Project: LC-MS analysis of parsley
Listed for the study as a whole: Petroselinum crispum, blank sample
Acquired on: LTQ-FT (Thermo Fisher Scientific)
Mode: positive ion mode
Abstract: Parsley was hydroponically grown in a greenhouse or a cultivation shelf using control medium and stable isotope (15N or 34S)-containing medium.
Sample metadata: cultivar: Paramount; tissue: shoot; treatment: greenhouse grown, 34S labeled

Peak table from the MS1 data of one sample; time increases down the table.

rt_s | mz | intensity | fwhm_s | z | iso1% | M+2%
2673 | 392.2876 | 1.6e4 | 74 | - | - | -
2677 | 207.1015 | 1.7e5 | 16 | - | - | -
2677 | 699.2646 | 9.7e4 | 34 | 1 | 40 | -
2677 | 757.1986 | 9.5e4 | 25 | - | - | -
2677 | 667.1505 | 6.3e4 | 25 | 1 | 26 | -
2677 | 432.2233 | 6.2e4 | 16 | - | - | -
2677 | 406.2431 | 1.8e4 | 16 | - | - | -
2681 | 520.2035 | 4.5e4 | 16 | - | - | -
2681 | 593.1856 | 4.2e4 | 20 | - | - | -
2681 | 765.2257 | 3.0e4 | 20 | - | - | -
2681 | 513.2530 | 2.9e4 | 23 | - | - | -
2681 | 709.2720 | 2.0e4 | 23 | - | - | -
2681 | 964.4505 | 1.8e4 | 57 | - | - | -
2681 | 349.2054 | 1.8e4 | 16 | - | - | -
2685 | 727.2076 | 1.6e5 | 16 | - | - | -
2685 | 416.2677 | 1.4e5 | 19 | - | - | -
2685 | 711.2872 | 8.8e4 | 24 | 1 | 43 | -
2685 | 1065.2734 | 5.5e4 | 16 | - | - | -
2685 | 574.2506 | 5.4e4 | 16 | - | - | -
2685 | 815.2068 | 3.6e4 | 29 | - | - | -
2685 | 446.2010 | 2.7e4 | 16 | - | - | -
2685 | 313.1641 | 1.7e4 | 29 | - | - | -
2685 | 432.1864 | 1.5e4 | 67 | - | - | -
2689 | 353.1988 | 1.8e5 | 19 | 1 | 17 | -
2689 | 481.2044 | 1.7e5 | 19 | - | - | -
2689 | 488.3070 | 1.4e5 | 23 | - | - | -
2689 | 697.1599 | 1.3e5 | 15 | 1 | 31 | -
2689 | 611.2336 | 7.2e4 | 19 | 1 | 35 | -
2689 | 465.1024 | 4.9e4 | 23 | - | - | -
2689 | 456.2434 | 4.0e4 | 19 | - | - | -
2689 | 635.2778 | 3.6e4 | 19 | - | - | -
2689 | 1021.4787 | 3.6e4 | 15 | - | - | -
2689 | 490.1926 | 2.4e4 | 28 | - | - | -
2689 | 457.1307 | 1.8e4 | 19 | - | - | -
2689 | 565.1571 | 1.8e4 | 16 | - | - | -
2692 | 677.1933 | 1.4e5 | 15 | - | - | -
2692 | 497.1139 | 1.4e5 | 19 | - | - | -
2692 | 401.1806 | 1.3e5 | 23 | 1 | 20 | -
2692 | 659.1832 | 8.6e4 | 12 | - | - | -
2692 | 479.1034 | 5.0e4 | 15 | - | - | -
2692 | 492.1711 | 4.5e4 | 23 | - | - | -
2692 | 475.1452 | 4.0e4 | 34 | - | - | -
2692 | 700.3819 | 3.8e4 | 52 | - | - | -
2692 | 383.1700 | 3.3e4 | 23 | - | - | -
2692 | 419.1906 | 3.0e4 | 19 | - | - | -
2692 | 352.2333 | 1.6e4 | 15 | - | - | -
2696 | 518.3536 | 1.5e5 | 18 | - | - | -
2696 | 511.2524 | 1.5e5 | 18 | 1 | 29 | -
2696 | 633.2400 | 9.9e4 | 15 | - | - | -
2696 | 740.2020 | 6.6e4 | 19 | - | - | -
2696 | 495.2765 | 4.3e4 | 14 | - | - | -
2696 | 804.2315 | 4.2e4 | 15 | - | - | -
2696 | 387.2019 | 3.8e4 | 31 | - | - | -
2696 | 429.1390 | 3.6e4 | 18 | - | - | -
2696 | 650.2706 | 3.2e4 | 18 | - | - | -
2696 | 448.2168 | 2.9e4 | 32 | - | - | -
2696 | 432.1509 | 1.7e4 | 15 | - | - | -
2700 | 465.2324 | 1.9e5 | 22 | 1 | 25 | -
2700 | 680.1660 | 1.4e5 | 18 | - | - | -
2700 | 622.1977 | 1.0e5 | 18 | - | - | -
2700 | 685.4006 | 4.3e4 | 41 | - | - | -
2700 | 460.1936 | 3.3e4 | 18 | - | - | -
2700 | 363.1646 | 2.7e4 | 22 | - | - | -
2700 | 693.2765 | 1.9e4 | 35 | - | - | -
2700 | 287.2221 | 1.8e4 | 51 | - | - | -
2704 | 389.1808 | 1.5e5 | 19 | 1 | 23 | -
2704 | 550.3231 | 8.5e4 | 19 | - | - | -
2704 | 406.2075 | 4.2e4 | 37 | - | - | -
2704 | 825.1738 | 4.2e4 | 19 | - | - | -
2704 | 449.2756 | 3.6e4 | 19 | - | - | -
2704 | 729.3148 | 2.9e4 | 14 | - | - | -
2704 | 496.2418 | 2.2e4 | 26 | - | - | -
2707 | 634.2369 | 7.0e4 | 27 | - | - | -
2707 | 537.3265 | 4.8e4 | 47 | - | - | -
2707 | 445.1705 | 3.7e4 | 23 | - | - | -
2707 | 339.0919 | 2.9e4 | 48 | - | - | -
2707 | 457.2442 | 2.7e4 | 38 | - | - | -
2707 | 463.1805 | 2.5e4 | 19 | - | - | -
2707 | 492.2417 | 2.1e4 | 59 | - | - | -
2707 | 480.2071 | 2.0e4 | 29 | - | - | -
2707 | 372.1645 | 1.6e4 | 19 | - | - | -
2711 | 585.3311 | 1.6e5 | 16 | 1 | 29 | -
2711 | 573.2932 | 9.8e4 | 16 | - | - | -
2711 | 659.3084 | 7.4e4 | 16 | - | - | -
2711 | 636.3612 | 6.8e4 | 16 | - | - | -
2711 | 629.2606 | 6.1e4 | 19 | - | - | -
2711 | 475.2177 | 5.3e4 | 27 | - | - | -
2711 | 845.4393 | 1.6e4 | 29 | - | - | -
2715 | 434.2009 | 1.2e5 | 19 | - | - | -
2715 | 511.1459 | 4.9e4 | 19 | - | - | -
2715 | 485.1294 | 4.2e4 | 12 | - | - | -
2715 | 710.4184 | 3.2e4 | 16 | - | - | -
2715 | 683.3848 | 2.7e4 | 26 | - | - | -
2715 | 266.2324 | 2.7e4 | 103 | - | - | -
2715 | 773.4179 | 2.4e4 | 16 | - | - | -
2719 | 637.1408 | 1.3e5 | 18 | 1 | 26 | 11
2719 | 697.3650 | 3.9e4 | 69 | - | - | -
2719 | 653.2830 | 3.1e4 | 29 | - | - | -
2719 | 471.1848 | 2.6e4 | 19 | - | - | -
2723 | 781.2459 | 1.3e5 | 18 | - | - | -
2723 | 699.3805 | 9.7e4 | 56 | - | - | -
2723 | 701.3963 | 8.2e4 | 18 | - | - | -
2723 | 816.2021 | 3.3e4 | 14 | - | - | -
2723 | 504.2053 | 2.4e4 | 39 | - | - | -
2723 | 566.2414 | 2.1e4 | 18 | - | - | -
2723 | 653.1835 | 1.7e4 | 14 | - | - | -
2723 | 399.1633 | 1.7e4 | 21 | - | - | -
2726 | 348.2015 | 1.4e5 | 25 | 1 | 16 | -
2726 | 815.2114 | 9.3e4 | 39 | - | - | -
2726 | 569.1856 | 8.0e4 | 17 | - | - | -
2726 | 430.2650 | 6.0e4 | 17 | - | - | -
2726 | 611.1608 | 5.3e4 | 28 | - | - | -
2726 | 463.1236 | 2.8e4 | 22 | - | - | -
2726 | 665.3719 | 2.2e4 | 18 | - | - | -
2726 | 313.1646 | 2.1e4 | 43 | - | - | -
2726 | 716.4106 | 2.1e4 | 51 | - | - | -
2729 | 520.2028 | 1.9e5 | 17 | 1 | 25 | -
2729 | 427.1595 | 1.4e5 | 17 | 1 | 20 | -
2729 | 444.1863 | 1.1e5 | 17 | - | - | -
2729 | 404.2282 | 4.3e4 | 13 | - | - | -
2729 | 853.3110 | 3.7e4 | 14 | - | - | -
2729 | 619.2007 | 3.3e4 | 17 | - | - | -
2729 | 554.3546 | 2.6e4 | 67 | - | - | -
2729 | 534.2219 | 2.3e4 | 24 | - | - | -
2729 | 672.2571 | 2.1e4 | 21 | - | - | -
2729 | 521.3348 | 1.8e4 | 20 | - | - | -
2733 | 452.1198 | 5.7e4 | 17 | - | - | -
2733 | 522.2189 | 4.3e4 | 17 | - | - | -
2736 | 882.3615 | 7.0e4 | 10 | - | - | -
2736 | 473.2017 | 6.4e4 | 20 | - | - | -
2736 | 899.2076 | 4.9e4 | 13 | - | - | -
2736 | 406.2434 | 4.0e4 | 13 | - | - | -
2736 | 771.4017 | 3.5e4 | 39 | - | - | -
2736 | 305.2321 | 3.4e4 | 13 | - | - | -
2736 | 373.1496 | 2.9e4 | 14 | - | - | -
2736 | 788.4291 | 1.8e4 | 14 | - | - | -
2740 | 862.2993 | 1.8e5 | 14 | 1 | 40 | -
2740 | 397.1492 | 2.3e4 | 27 | - | - | -
2743 | 415.2362 | 1.6e5 | 20 | 1 | 25 | -
2743 | 903.3115 | 1.4e5 | 17 | - | - | -
2743 | 739.2672 | 1.4e5 | 14 | - | - | -
2743 | 290.0862 | 1.2e5 | 24 | - | - | -
2743 | 377.0869 | 1.0e5 | 14 | - | - | -
2743 | 395.0974 | 8.7e4 | 20 | - | - | -
2743 | 538.1412 | 7.5e4 | 14 | - | - | -
2743 | 724.2286 | 7.4e4 | 17 | - | - | -
2743 | 437.2198 | 6.4e4 | 20 | - | - | -
2743 | 461.0938 | 6.2e4 | 14 | - | - | -
2743 | 231.0499 | 6.2e4 | 20 | - | - | -
2743 | 451.0649 | 3.7e4 | 27 | - | - | -
2747 | 487.2748 | 1.9e5 | 17 | 1 | 20 | -
2747 | 573.1667 | 1.6e5 | 14 | - | - | -
2747 | 562.3792 | 1.2e5 | 17 | 1 | 33 | -
2747 | 555.2782 | 9.2e4 | 17 | - | - | -
2747 | 537.1457 | 7.3e4 | 14 | - | - | -
2747 | 515.1235 | 7.0e4 | 14 | - | - | -
2747 | 453.1914 | 6.1e4 | 17 | - | - | -
2747 | 493.1308 | 5.3e4 | 17 | - | - | -
2747 | 509.1028 | 5.2e4 | 17 | - | - | -
2747 | 361.0947 | 4.1e4 | 17 | - | - | -
2747 | 530.2585 | 2.8e4 | 17 | - | - | -
2750 | 665.2818 | 1.9e5 | 17 | 1 | 43 | -
2750 | 617.3203 | 1.1e5 | 17 | - | - | -
2750 | 629.3583 | 7.2e4 | 13 | - | - | -
2750 | 363.0913 | 7.1e4 | 16 | - | - | -
2750 | 532.3338 | 5.9e4 | 20 | - | - | -
2750 | 523.3462 | 5.6e4 | 34 | - | - | -
2750 | 553.2833 | 4.2e4 | 22 | - | - | -
2753 | 458.1660 | 1.2e5 | 24 | - | - | -
2753 | 696.4382 | 9.8e4 | 13 | - | - | -
2757 | 522.2921 | 8.4e4 | 15 | - | - | -
2760 | 565.3403 | 3.2e4 | 27 | - | - | -
2760 | 565.4791 | 2.6e4 | 18 | - | - | -
2760 | 564.8605 | 2.3e4 | 34 | - | - | -
2760 | 564.7996 | 2.1e4 | 21 | - | - | -
2762 | 271.0601 | 8.8e4 | 24 | - | - | -
2762 | 697.1998 | 5.3e4 | 21 | - | - | -
2762 | 401.1549 | 4.7e4 | 15 | - | - | -
2762 | 565.3659 | 3.5e4 | 30 | - | - | -
2765 | 113.0336 | 3.9e4 | 24 | - | - | -
2765 | 564.9741 | 3.7e4 | 24 | 3 | 151 | -
2765 | 865.3385 | 3.2e4 | 15 | - | - | -
2765 | 624.2289 | 3.0e4 | 9 | - | - | -
2765 | 564.8298 | 2.8e4 | 21 | - | - | -
2765 | 565.5089 | 1.9e4 | 24 | - | - | -
2765 | 565.5377 | 1.5e4 | 15 | 2 | 100 | -
2768 | 671.2562 | 1.1e5 | 21 | 1 | 41 | -
2768 | 451.2001 | 5.4e4 | 17 | - | - | -
2768 | 503.3225 | 3.3e4 | 12 | - | - | -
2768 | 1130.0079 | 3.1e4 | 12 | - | - | -
2772 | 508.2390 | 3.1e4 | 19 | - | - | -
2772 | 789.2794 | 2.6e4 | 32 | - | - | -
2772 | 417.1768 | 2.6e4 | 17 | - | - | -
2775 | 482.2600 | 7.2e4 | 18 | - | - | -
2775 | 688.2838 | 3.6e4 | 21 | - | - | -
2775 | 467.2528 | 2.7e4 | 21 | - | - | -
2777 | 371.2067 | 1.1e5 | 19 | - | - | -
2777 | 681.1667 | 6.2e4 | 16 | - | - | -
2777 | 339.0924 | 5.4e4 | 15 | - | - | -
2777 | 845.4369 | 2.7e4 | 37 | - | - | -
